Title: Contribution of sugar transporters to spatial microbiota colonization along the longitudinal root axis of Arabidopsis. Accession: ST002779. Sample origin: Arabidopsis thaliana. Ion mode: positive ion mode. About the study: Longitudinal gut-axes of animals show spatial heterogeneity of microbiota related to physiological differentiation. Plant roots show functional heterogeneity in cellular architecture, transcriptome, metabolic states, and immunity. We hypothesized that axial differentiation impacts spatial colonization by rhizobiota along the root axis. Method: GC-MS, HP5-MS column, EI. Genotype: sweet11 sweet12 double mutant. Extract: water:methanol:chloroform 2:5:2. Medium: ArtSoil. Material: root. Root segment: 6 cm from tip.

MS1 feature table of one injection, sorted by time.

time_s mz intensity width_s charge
692 83.0 3.9e3 2 -
693 231.0 2.3e3 2 -
693 317.1 1.9e3 2 -
693 191.0 3.6e3 3 -
694 232.0 2.9e3 2 1
694 242.1 1.6e3 2 -
694 217.0 1.9e3 2 -
695 187.1 1.5e3 2 -
696 100.0 2.3e3 3 -
696 218.1 9.7e3 2 -
696 243.2 4.0e3 2 1
697 326.9 1.4e3 2 -
697 295.1 7.5e3 2 1
697 341.0 5.0e3 2 1
697 355.0 4.2e3 2 1
697 281.0 3.1e3 2 -
697 267.0 1.9e3 3 -
698 324.9 1.8e3 2 1
698 219.1 4.0e3 2 -
699 83.1 2.7e3 2 -
700 215.0 2.1e3 2 -
700 159.0 2.0e3 2 -
700 243.0 1.5e3 3 -
701 244.0 1.9e3 2 -
701 362.2 1.4e3 2 -
701 205.0 2.9e3 2 -
701 220.0 2.4e3 2 -
702 292.1 4.9e3 2 1
702 204.0 3.2e3 2 -
704 383.2 4.1e3 2 1
704 201.0 1.8e3 2 -
704 169.0 1.5e3 2 -
704 83.0 2.2e3 2 -
705 247.0 1.8e3 2 1
705 198.0 1.9e3 2 -
705 155.0 1.5e3 2 -
705 129.0 3.9e3 2 -
705 257.1 2.3e3 2 -
705 114.0 1.8e3 2 -
705 156.0 1.6e3 2 -
706 100.0 3.0e3 4 -
706 185.0 1.4e3 6 -
707 243.0 1.8e3 2 -
707 364.1 4.2e3 2 1
707 259.0 1.4e3 3 -
707 184.0 5.6e3 5 -
707 315.0 1.6e3 2 -
707 82.0 1.4e3 3 -
707 130.0 9.5e3 3 -
707 70.0 4.2e3 2 -
707 224.0 3.4e3 2 1
707 221.0 1.6e3 3 -
708 110.0 4.4e3 3 -
708 116.0 3.0e3 3 -
708 132.0 5.9e3 2 -
708 299.0 5.9e3 2 1
708 251.1 2.5e3 2 -
708 65.0 1.5e3 2 -
708 134.0 7.2e3 54 -
708 91.1 6.4e3 2 -
708 105.0 5.8e3 2 -
708 103.0 4.9e3 3 -
708 115.0 3.1e3 3 -
708 159.0 1.8e3 2 -
708 85.0 1.6e3 2 -
708 145.0 1.3e3 2 -
708 84.0 6.5e3 2 -
708 146.1 5.1e3 2 -
708 104.0 3.3e3 2 -
708 102.0 3.2e3 3 -
708 118.0 2.7e3 3 -
708 71.0 1.7e3 3 -
708 144.0 1.6e3 2 -
708 250.1 8.2e3 2 -
708 105.9 1.6e3 18 -
709 227.0 1.4e3 1 -
709 245.0 1.3e3 2 -
709 153.0 2.6e3 2 -
709 83.0 1.6e3 3 -
709 187.0 1.3e3 2 -
712 160.0 1.7e3 2 -
713 99.0 1.8e3 2 -
713 156.0 1.5e3 2 -
713 113.0 1.4e3 3 -
713 71.1 4.7e3 2 -
713 85.1 4.0e3 2 -
715 116.0 4.0e3 2 -
716 159.1 8.0e3 2 1
716 118.0 2.2e3 3 -
716 177.0 1.3e3 3 -
716 205.1 6.7e3 2 1
716 234.1 4.5e3 2 -
716 231.0 1.8e3 2 1
716 235.0 1.3e3 2 -
716 306.1 7.8e3 2 1
716 117.0 7.7e3 2 -
716 71.0 3.6e3 2 -
716 191.0 2.8e3 3 -
717 219.0 1.3e3 2 -
717 217.1 7.1e3 2 -
717 218.1 3.5e3 2 -
719 146.0 1.6e3 2 -
719 155.0 2.3e3 3 -
719 363.1 2.0e3 2 -
719 227.1 6.7e3 2 1
719 344.2 3.0e3 2 -
719 129.0 2.8e3 5 -
719 301.1 2.4e3 1 1
719 154.0 2.0e3 2 -
719 252.9 1.4e3 5 -
719 345.1 1.3e3 2 -
719 225.0 1.4e3 3 -
720 211.0 9.8e3 4 1
720 283.0 3.9e3 4 1
720 243.0 1.5e3 5 -
722 156.1 8.9e3 2 -
722 157.0 3.7e3 2 -
722 327.1 3.1e3 1 1
722 254.0 1.7e3 2 -
722 179.0 1.6e3 2 -
723 174.0 1.8e3 1 -
724 244.0 1.6e3 4 -
725 217.1 8.0e3 2 1
727 159.0 2.5e3 2 -
727 188.0 2.0e3 2 -
727 216.0 1.7e3 2 -
727 170.0 1.6e3 2 -
728 142.1 9.8e3 2 -
728 143.0 2.0e3 3 -
728 243.0 1.7e3 2 -
728 186.0 1.6e3 2 -
728 70.0 3.8e3 2 -
728 102.0 1.9e3 2 -
728 144.0 1.4e3 2 -
730 133.0 4.8e3 3 -
730 221.0 2.3e3 2 -
731 129.0 8.1e3 2 -
731 84.0 7.3e3 2 -
731 100.0 5.6e3 2 -
731 258.0 3.3e3 2 -
731 245.1 2.0e3 2 -
731 113.0 1.4e3 3 -
731 348.2 8.3e3 2 1
731 218.1 5.8e3 2 -
731 363.1 4.4e3 2 1
731 204.0 3.8e3 2 -
731 140.0 2.1e3 2 -
731 219.0 2.0e3 2 -
731 113.9 1.8e3 2 -
731 320.1 1.6e3 2 -
731 174.0 1.6e3 2 -
731 274.0 1.6e3 2 -
731 101.0 1.6e3 3 -
731 154.0 1.3e3 2 -
731 217.1 5.3e3 2 -
732 146.1 2.9e3 2 -
732 201.0 1.6e3 2 -
732 173.0 1.5e3 1 -
733 223.0 4.0e3 2 -
733 193.0 3.1e3 2 -
734 267.1 5.0e3 2 1
734 282.0 1.9e3 2 -
734 262.1 7.0e3 2 1
734 224.0 1.3e3 1 -
736 91.0 2.0e3 4 -
736 146.0 2.0e3 3 -
736 122.0 1.8e3 2 -
736 266.1 1.8e3 2 -
736 138.1 5.5e3 2 -
736 97.0 3.0e3 2 -
736 80.0 2.7e3 4 -
736 136.0 2.0e3 2 -
736 68.0 1.4e3 3 -
737 61.0 1.1e4 2 -
737 110.1 5.7e3 2 1
737 185.0 5.1e3 2 1
737 100.0 4.2e3 2 -
737 83.0 4.1e3 2 -
737 82.0 3.3e3 2 -
737 108.0 3.2e3 2 -
737 67.0 2.6e3 2 -
737 170.0 2.2e3 2 -
737 94.0 2.1e3 2 -
737 62.0 1.4e3 2 -
737 81.0 2.3e3 2 -
737 93.0 2.2e3 2 -
737 95.0 2.0e3 2 -
737 119.0 1.6e3 3 -
737 87.0 1.8e3 4 -
738 231.1 3.5e3 2 -
740 141.0 1.5e3 2 -
740 188.1 9.6e3 2 1
740 216.1 3.8e3 2 -
740 172.0 1.5e3 2 -
740 303.1 2.4e3 1 -
740 213.0 1.4e3 2 -
740 217.0 2.9e3 3 -
741 333.1 2.7e3 2 1
741 204.0 3.3e3 2 -
741 197.0 2.5e3 2 -
